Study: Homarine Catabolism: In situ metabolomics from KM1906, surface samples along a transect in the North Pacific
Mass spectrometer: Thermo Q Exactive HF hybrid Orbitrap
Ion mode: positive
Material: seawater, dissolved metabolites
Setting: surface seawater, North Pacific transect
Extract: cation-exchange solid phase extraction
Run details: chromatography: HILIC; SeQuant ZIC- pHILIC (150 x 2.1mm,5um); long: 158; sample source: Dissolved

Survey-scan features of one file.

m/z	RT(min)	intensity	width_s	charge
337.891	17.89	1.9e4	18	-
94.046	17.91	1.8e4	9	-
241.003	17.91	1.8e4	10	-
71.050	17.91	1.7e4	44	-
280.163	17.91	1.6e4	13	-
233.122	17.91	1.6e4	36	-
764.670	17.91	1.5e4	9	-
366.911	17.92	2.9e4	17	-
258.938	17.92	2.3e4	15	-
400.900	17.92	2.1e4	6	-
425.856	17.92	2.1e4	20	-
382.889	17.94	6.2e4	20	-
322.826	17.94	3.1e4	21	-
352.937	17.94	2.9e4	17	-
384.830	17.94	2.6e4	23	-
365.952	17.94	2.5e4	15	-
480.818	17.94	2.2e4	28	-
183.102	17.94	2.1e4	73	-
539.844	17.94	1.8e4	19	-
619.774	17.94	1.5e4	12	-
347.879	17.96	8.6e4	21	-
328.834	17.96	6.8e4	26	-
363.844	17.96	2.9e4	22	-
369.861	17.96	2.4e4	18	-
381.855	17.96	2.4e4	22	-
195.088	17.96	2.2e4	44	-
544.799	17.96	2.1e4	8	-
590.716	17.96	1.9e4	18	-
213.160	17.97	3.0e4	18	-
121.101	18.00	1.8e4	39	-
562.810	18.02	2.2e4	34	-
227.295	18.02	1.9e4	39	-
662.769	18.03	2.2e4	10	-
125.082	18.03	1.6e4	63	-
166.065	18.05	2.4e4	68	-
128.082	18.10	1.7e4	44	-
124.041	18.11	1.8e4	38	-
176.962	18.11	1.6e4	6	-
169.086	18.14	1.7e4	48	-
473.898	18.18	2.1e4	65	-
174.113	18.18	1.8e4	31	-
151.097	18.18	1.8e4	24	-
338.870	18.18	1.5e4	11	-
84.058	18.21	1.7e4	13	-
172.116	18.24	1.7e4	29	-
474.894	18.25	6.8e4	104	-
313.996	18.25	2.7e4	27	-
216.160	18.27	1.6e4	47	-
156.077	18.29	1.6e4	14	-
475.894	18.32	2.1e4	50	-
440.874	18.33	1.6e4	6	-
399.847	18.33	1.6e4	9	-
386.819	18.35	9.2e4	12	-
462.855	18.35	2.5e4	14	-
420.832	18.35	1.9e4	13	-
484.836	18.35	1.8e4	20	-
122.060	18.35	1.8e4	65	-
340.268	18.35	1.6e4	8	-
408.801	18.36	3.4e4	10	-
392.961	18.36	2.3e4	30	-
390.964	18.36	2.1e4	35	-
387.913	18.36	1.8e4	13	-
415.877	18.36	1.7e4	6	-
379.901	18.38	1.8e4	18	-
464.797	18.38	1.7e4	19	-
130.958	18.39	1.6e4	101	-
125.091	18.41	2.0e4	33	-
178.123	18.41	1.5e4	23	-
141.139	18.41	1.5e4	42	-
442.815	18.43	2.2e4	12	-
323.910	18.43	1.7e4	24	-
522.873	18.44	1.6e4	6	-
404.859	18.46	1.5e4	30	-
77.039	18.47	4.4e4	56	-
124.041	18.47	1.9e4	26	-
85.077	18.49	3.1e4	12	-
300.928	18.49	1.9e4	13	-
600.850	18.49	1.6e4	24	-
111.040	18.50	1.8e4	45	-
100.040	18.52	1.6e4	22	-
207.018	18.57	2.4e4	27	-
552.871	18.57	1.9e4	38	-
395.920	18.58	3.5e4	50	-
397.916	18.58	3.4e4	112	-
444.895	18.58	1.7e4	15	-
93.070	18.60	2.1e4	120	-
456.883	18.61	1.8e4	49	-
188.948	18.63	1.6e4	28	-
323.910	18.63	1.6e4	64	-
338.870	18.64	2.2e4	116	-
124.041	18.64	1.9e4	16	-
97.040	18.66	8.6e4	19	-
106.066	18.66	2.9e4	10	-
227.297	18.66	2.2e4	11	-
109.065	18.66	2.0e4	61	-
179.064	18.66	2.0e4	205	-
440.907	18.66	1.7e4	49	-
120.081	18.66	1.7e4	13	-
108.056	18.66	1.6e4	16	-
96.056	18.67	7.1e4	12	-
85.052	18.67	6.3e4	11	-
77.039	18.67	5.3e4	26	-
120.056	18.67	4.8e4	13	-
69.045	18.67	3.8e4	23	-
70.041	18.67	3.3e4	8	-
73.040	18.67	2.7e4	18	-
107.061	18.67	2.1e4	8	-
261.144	18.67	1.9e4	20	-
240.069	18.67	1.8e4	7	-
136.076	18.67	1.7e4	53	-
195.138	18.67	1.5e4	7	-
97.051	18.69	2.6e4	7	-
255.116	18.69	2.1e4	102	-
127.087	18.69	2.0e4	76	-
105.070	18.69	1.9e4	110	-
95.019	18.69	1.9e4	76	-
249.185	18.69	1.8e4	45	-
125.082	18.71	1.9e4	140	-
287.179	18.71	1.7e4	7	-
151.097	18.71	1.6e4	31	-
399.028	18.71	1.5e4	15	-
144.081	18.72	2.0e4	8	-
213.078	18.72	2.0e4	20	-
178.123	18.72	1.9e4	29	-
122.060	18.72	1.8e4	50	-
71.050	18.74	1.8e4	9	-
322.867	18.74	1.6e4	30	-
193.002	18.75	2.5e4	33	-
276.921	18.75	1.7e4	19	-
108.045	18.75	1.7e4	34	-
159.149	18.75	1.5e4	15	-
110.072	18.77	5.6e4	36	-
185.117	18.77	2.3e4	53	-
195.122	18.77	2.1e4	21	-
261.121	18.77	1.9e4	134	-
482.837	18.77	1.9e4	42	-
84.045	18.77	1.8e4	22	-
356.280	18.77	1.6e4	50	-
311.945	18.77	1.6e4	35	-
391.961	18.78	7.7e4	122	-
113.071	18.78	3.4e4	59	-
175.119	18.78	2.6e4	37	-
188.128	18.78	1.7e4	88	-
469.939	18.80	3.2e4	82	-
122.072	18.80	2.9e4	91	-
164.971	18.80	2.1e4	34	-
200.968	18.86	2.3e4	65	-
139.988	18.88	3.4e4	62	-
178.986	18.89	2.8e4	74	-
185.154	18.89	2.1e4	57	-
362.929	18.89	2.1e4	135	-
214.903	18.89	2.0e4	111	-
99.067	18.89	1.7e4	20	-
218.895	18.89	1.6e4	58	-
147.081	18.89	1.6e4	17	-
274.937	18.89	1.6e4	20	-
213.282	18.91	2.2e4	81	-
109.076	18.91	2.0e4	60	-
380.859	18.91	1.7e4	15	-
170.154	18.91	1.7e4	83	-
184.920	18.91	1.7e4	31	-
197.009	18.91	1.6e4	7	-
316.189	18.92	1.5e4	16	-
124.041	18.94	1.9e4	33	-
60.058	18.95	1.6e4	15	-
274.274	18.97	1.8e4	58	-
303.903	18.97	1.7e4	41	-
140.959	18.98	5.0e4	78	-
169.086	18.98	2.2e4	22	-
209.154	18.98	1.7e4	17	-
239.932	18.98	1.7e4	52	-
227.296	19.00	2.1e4	34	-
173.081	19.00	1.7e4	37	-
318.939	19.02	4.0e4	47	-
240.142	19.02	1.7e4	20	-
119.063	19.02	1.6e4	51	-
479.863	19.03	2.4e4	50	-
77.039	19.05	5.6e4	21	-
67.042	19.05	1.7e4	66	-
157.123	19.05	1.7e4	24	-
71.050	19.05	1.6e4	31	-
309.041	19.06	2.0e4	37	-
234.116	19.06	1.8e4	98	-
232.115	19.06	1.7e4	8	-
84.045	19.09	1.5e4	13	-
314.887	19.11	1.7e4	35	-
249.185	19.11	1.6e4	38	-
88.022	19.11	1.5e4	21	-
150.027	19.12	3.1e4	41	-
151.097	19.14	1.6e4	30	-
335.979	19.16	2.4e4	47	-
61.049	19.17	1.9e4	87	-
93.045	19.17	1.6e4	38	-
251.985	19.19	1.8e4	29	-
456.883	19.19	1.8e4	46	-
552.872	19.19	1.7e4	25	-
340.883	19.19	1.7e4	11	-
226.937	19.19	1.6e4	34	-
211.062	19.19	1.5e4	28	-
440.907	19.20	1.8e4	75	-
216.160	19.20	1.5e4	32	-
124.041	19.22	2.0e4	22	-
300.928	19.22	1.9e4	16	-
164.107	19.22	1.6e4	14	-
302.882	19.23	1.5e4	8	-
177.055	19.25	6.6e4	575	-
129.091	19.26	1.8e4	140	-
233.122	19.28	1.7e4	24	-
136.950	19.29	5.8e4	84	-
166.050	19.29	1.7e4	37	-
274.937	19.29	1.6e4	10	-
209.154	19.29	1.6e4	30	-
482.837	19.31	2.3e4	51	-
457.880	19.34	2.4e4	24	-
312.041	19.34	2.0e4	36	-
380.899	19.39	1.7e4	39	-
202.144	19.40	1.8e4	19	-
128.093	19.40	1.8e4	104	-
232.114	19.40	1.7e4	7	-
111.040	19.40	1.6e4	7	-
380.859	19.42	1.7e4	10	-
398.914	19.43	2.0e4	80	-
276.921	19.43	1.6e4	17	-
127.087	19.43	1.6e4	31	-
124.041	19.45	2.0e4	28	-
321.914	19.47	2.5e4	145	-
241.004	19.47	1.6e4	22	-
157.123	19.48	1.8e4	17	-
370.982	19.51	1.7e4	75	-
120.024	19.51	1.7e4	18	-
108.045	19.53	2.4e4	6	-
107.061	19.53	2.4e4	6	-
127.112	19.53	2.1e4	17	-
136.076	19.53	1.7e4	42	-
95.061	19.54	9.1e4	19	-
97.040	19.54	7.4e4	18	-
111.067	19.54	6.9e4	153	-
96.056	19.54	5.6e4	13	-
120.056	19.54	5.1e4	16	-
77.039	19.54	5.0e4	74	-
85.052	19.54	4.9e4	13	-
159.022	19.54	4.5e4	5	-
69.045	19.54	4.1e4	16	-
123.056	19.54	3.6e4	11	-
70.041	19.54	2.0e4	18	-
72.045	19.54	1.9e4	147	-
86.097	19.54	1.9e4	27	-
106.066	19.54	1.7e4	20	-
121.051	19.54	1.7e4	8	-
144.081	19.56	2.0e4	25	-
250.892	19.56	1.8e4	86	-
232.114	19.56	1.7e4	6	-
93.070	19.56	1.6e4	74	-
213.078	19.61	2.1e4	31	-
73.077	19.61	2.0e4	178	-
100.040	19.61	1.8e4	179	-
91.030	19.62	1.9e4	78	-
334.090	19.64	1.9e4	46	-
380.900	19.64	1.9e4	12	-
261.144	19.65	2.1e4	48	-
124.041	19.68	1.8e4	27	-
111.040	19.70	1.7e4	12	-
136.062	19.71	2.6e4	6	-
230.175	19.73	1.8e4	59	-
71.050	19.73	1.7e4	33	-
88.022	19.73	1.6e4	22	-
153.128	19.74	1.6e4	71	-
195.122	19.76	1.7e4	168	-
412.889	19.76	1.5e4	54	-
227.298	19.78	2.1e4	25	-
340.883	19.78	1.7e4	17	-
214.984	19.79	2.2e4	109	-
117.103	19.79	2.1e4	53	-
215.164	19.79	1.8e4	106	-
373.946	19.81	1.9e4	19	-
492.324	19.81	1.7e4	51	-
208.935	19.82	3.3e4	73	-
228.105	19.82	2.4e4	14	-
420.332	19.82	1.6e4	18	-
143.011	19.82	1.6e4	21	-
191.128	19.84	1.9e4	110	-
273.961	19.84	1.5e4	9	-
202.144	19.85	1.8e4	92	-
475.894	19.85	1.7e4	33	-
279.903	19.87	2.1e4	79	-
506.853	19.88	1.7e4	10	-
182.027	19.88	1.6e4	44	-
121.101	19.88	1.6e4	47	-
313.984	19.90	2.4e4	19	-
309.041	19.90	2.0e4	20	-
109.076	19.91	1.6e4	13	-
164.971	19.91	1.6e4	132	-
141.051	19.93	5.4e4	153	-
300.928	19.93	1.7e4	26	-
399.028	19.93	1.6e4	20	-
276.921	19.93	1.6e4	7	-
335.978	19.95	2.1e4	49	-
122.060	19.95	1.7e4	61	-
379.901	19.96	1.8e4	55	-
316.955	19.96	1.7e4	40	-
227.300	19.96	1.7e4	18	-
125.091	19.96	1.6e4	26	-
143.154	19.96	1.6e4	14	-
119.062	19.98	2.1e4	21	-
496.872	19.98	1.8e4	31	-
230.140	19.99	1.6e4	58	-
60.058	19.99	1.5e4	33	-
380.859	20.02	2.0e4	31	-
249.185	20.02	1.8e4	46	-
456.883	20.02	1.8e4	10	-
109.102	20.04	3.5e4	63	-
216.160	20.05	2.1e4	38	-
100.025	20.05	1.7e4	46	-
188.128	20.07	1.9e4	22	-
239.128	20.07	1.8e4	45	-
234.116	20.07	1.7e4	71	-
178.123	20.07	1.6e4	16	-
536.864	20.09	2.3e4	34	-
195.088	20.09	1.8e4	55	-
210.930	20.10	1.6e4	41	-
232.114	20.12	1.7e4	7	-
218.895	20.15	1.9e4	55	-
129.091	20.16	1.8e4	34	-
336.326	20.21	1.9e4	30	-
157.123	20.21	1.8e4	50	-
218.985	20.24	2.3e4	36	-
227.297	20.24	1.8e4	13	-
421.873	20.24	1.8e4	16	-
233.968	20.24	1.7e4	24	-
109.076	20.24	1.5e4	27	-
128.082	20.27	1.7e4	34	-
318.900	20.27	1.6e4	67	-
506.853	20.29	1.7e4	23	-
424.264	20.29	1.7e4	37	-
124.042	20.30	2.5e4	21	-
370.982	20.32	2.7e4	67	-
358.877	20.33	1.6e4	15	-
294.973	20.35	2.0e4	102	-
111.117	20.35	1.8e4	142	-
276.921	20.35	1.5e4	24	-
136.022	20.37	8.5e4	289	-
176.962	20.37	1.9e4	151	-
200.968	20.38	2.0e4	63	-
420.332	20.40	1.6e4	37	-
105.070	20.41	1.7e4	18	-
302.882	20.44	2.0e4	9	-
380.899	20.46	1.7e4	26	-
216.160	20.47	1.7e4	20	-
233.122	20.47	1.6e4	19	-
250.892	20.49	1.9e4	9	-
440.906	20.51	1.7e4	8	-
124.041	20.52	1.8e4	21	-
266.915	20.58	1.5e4	26	-
456.883	20.60	1.8e4	32	-
166.065	20.63	2.0e4	51	-
453.881	20.63	1.8e4	18	-
120.056	20.65	6.8e4	17	-
70.041	20.65	4.3e4	13	-
86.097	20.65	3.2e4	13	-
107.061	20.65	3.1e4	6	-
97.065	20.65	2.8e4	101	-
106.066	20.65	2.7e4	26	-
246.099	20.65	2.7e4	15	-
462.147	20.65	2.5e4	18	-
108.045	20.65	2.3e4	41	-
140.143	20.65	1.9e4	15	-
120.081	20.65	1.8e4	9	-
164.107	20.65	1.7e4	7	-
84.045	20.65	1.7e4	6	-
420.332	20.65	1.6e4	18	-
84.081	20.65	1.5e4	12	-
392.961	20.65	1.5e4	25	-
170.027	20.66	9.1e4	413	-
97.040	20.66	8.6e4	23	-
96.045	20.66	7.7e4	34	-
96.056	20.66	6.9e4	12	-
85.052	20.66	6.3e4	11	-
226.053	20.66	5.7e4	35	-
159.022	20.66	4.4e4	10	-
69.045	20.66	4.3e4	18	-
116.071	20.66	4.2e4	72	-
123.056	20.66	3.9e4	10	-
127.073	20.66	3.4e4	13	-
97.051	20.66	3.4e4	9	-
135.067	20.66	2.5e4	17	-
134.097	20.66	2.0e4	11	-
127.087	20.66	1.9e4	50	-
136.076	20.66	1.9e4	36	-
129.091	20.66	1.9e4	34	-
398.913	20.66	1.6e4	11	-
153.091	20.68	2.8e4	89	-
157.123	20.68	1.7e4	28	-
261.144	20.69	2.2e4	74	-
188.128	20.69	1.9e4	106	-
249.185	20.71	2.0e4	78	-
506.853	20.71	1.6e4	32	-
217.107	20.72	4.8e4	509	-
103.087	20.72	2.3e4	16	-
144.081	20.72	2.3e4	12	-
150.128	20.72	1.6e4	8	-
